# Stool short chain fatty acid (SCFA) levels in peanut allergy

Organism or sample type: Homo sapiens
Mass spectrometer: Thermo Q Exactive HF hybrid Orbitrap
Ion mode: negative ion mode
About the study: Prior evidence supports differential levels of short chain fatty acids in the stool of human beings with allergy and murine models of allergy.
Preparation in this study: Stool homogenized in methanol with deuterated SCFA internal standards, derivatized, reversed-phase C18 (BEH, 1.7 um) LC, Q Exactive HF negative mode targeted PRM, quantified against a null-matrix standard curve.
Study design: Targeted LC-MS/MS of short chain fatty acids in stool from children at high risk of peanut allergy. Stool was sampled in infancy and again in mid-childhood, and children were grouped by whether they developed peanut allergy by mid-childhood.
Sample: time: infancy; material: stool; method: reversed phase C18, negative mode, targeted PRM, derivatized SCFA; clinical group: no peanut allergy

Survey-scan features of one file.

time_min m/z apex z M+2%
7.33 196.9208 6.2e3 - -
7.33 384.8929 5.9e3 - -
7.33 397.1295 1.6e4 - -
7.33 296.0202 1.5e4 - -
7.33 183.9134 7.6e3 - -
7.33 247.8895 7.6e3 - -
7.33 319.8885 6.5e3 - -
7.33 213.1123 6.3e3 - -
7.33 274.9597 6.3e3 - -
7.34 203.1471 9.2e3 - -
7.34 202.9600 6.8e3 - -
7.34 235.9897 6.5e3 - -
7.34 215.0664 6.4e3 - -
7.34 188.8865 6.0e3 - -
7.35 456.1901 9.5e3 - -
7.35 264.9279 5.8e3 - -
7.35 310.1039 1.7e4 - -
7.35 483.2088 1.2e4 - -
7.35 242.8744 8.5e3 - -
7.35 261.8918 9.3e3 - -
7.35 331.1384 7.9e3 - -
7.35 199.0014 6.3e3 - -
7.36 344.1611 6.1e3 - -
7.36 297.1339 9.1e3 - -
7.36 166.0133 6.6e3 - -
7.36 173.0444 6.4e3 - -
7.36 249.9181 6.2e3 - -
7.37 160.9141 1.2e4 - -
7.37 384.8619 5.7e3 - -
7.38 159.9640 6.6e3 - -
7.38 315.8632 6.5e3 - -
7.38 174.9136 1.6e4 - -
7.39 332.1204 1.9e4 - -
7.39 364.1313 7.7e3 - -
7.39 160.9342 7.5e3 - -
7.39 285.1161 9.1e3 - -
7.39 227.0529 5.8e3 - -
7.40 294.0727 8.3e3 - -
7.40 357.1736 7.3e3 - -
7.40 366.9301 6.7e3 - -
7.40 160.9140 1.2e4 - -
7.40 187.9407 6.8e3 - -
7.40 356.9402 5.9e3 - -
7.41 176.8829 7.1e3 - -
7.41 287.9051 6.7e3 - -
7.41 219.8446 6.0e3 - -
7.41 155.8728 5.8e3 - -
7.41 340.0213 1.8e4 - -
7.41 174.9973 1.1e4 - -
7.41 180.9287 1.0e4 - -
7.41 357.0119 7.6e3 - -
7.41 241.1075 6.8e3 - -
7.41 181.0165 6.5e3 - -
7.42 265.9271 6.5e3 - -
7.42 293.1251 2.0e4 - -
7.42 312.8845 8.0e3 - -
7.42 203.1471 5.8e3 - -
7.44 156.0653 6.2e3 - -
7.44 172.8291 5.9e3 - -
7.45 310.1040 8.5e3 - -
7.45 343.8930 5.9e3 - -
7.45 432.8646 8.1e3 - -
7.46 245.1388 9.6e3 - -
7.46 313.8799 6.4e3 - -
7.46 219.8618 6.0e3 - -
7.46 207.9752 5.9e3 - -
7.47 178.0246 2.1e4 - -
7.47 160.9139 1.3e4 - -
7.47 181.0146 9.6e3 - -
7.47 388.0928 9.1e3 - -
7.47 166.0133 1.0e4 - -
7.47 186.1124 6.9e3 - -
7.47 351.1306 6.7e3 - -
7.47 180.0403 6.1e3 - -
7.48 389.1788 1.2e4 - -
7.48 411.8541 7.8e3 - -
7.48 198.9217 7.8e3 - -
7.48 309.0409 6.2e3 - -
7.48 227.1281 5.9e3 - -
7.48 286.9213 5.9e3 - -
7.48 359.1530 5.7e3 - -
7.48 169.8325 8.4e3 - -
7.48 283.0641 6.6e3 - -
7.48 328.0602 1.1e4 - -
7.49 365.1599 1.2e4 - -
7.49 200.9396 6.5e3 - -
7.49 329.1601 6.0e3 - -
7.49 227.0529 5.8e3 - -
7.49 173.0444 5.9e3 - -
7.50 398.8858 5.8e3 - -
7.50 318.9515 6.3e3 - -
7.50 175.0600 5.8e3 - -
7.51 160.9140 1.1e4 - -
7.51 197.9221 6.6e3 - -
7.51 219.9492 7.5e3 - -
7.51 176.8161 6.4e3 - -
7.51 279.9541 6.2e3 - -
7.51 168.8351 6.2e3 - -
7.51 259.9088 6.1e3 - -
7.51 373.9045 6.0e3 - -
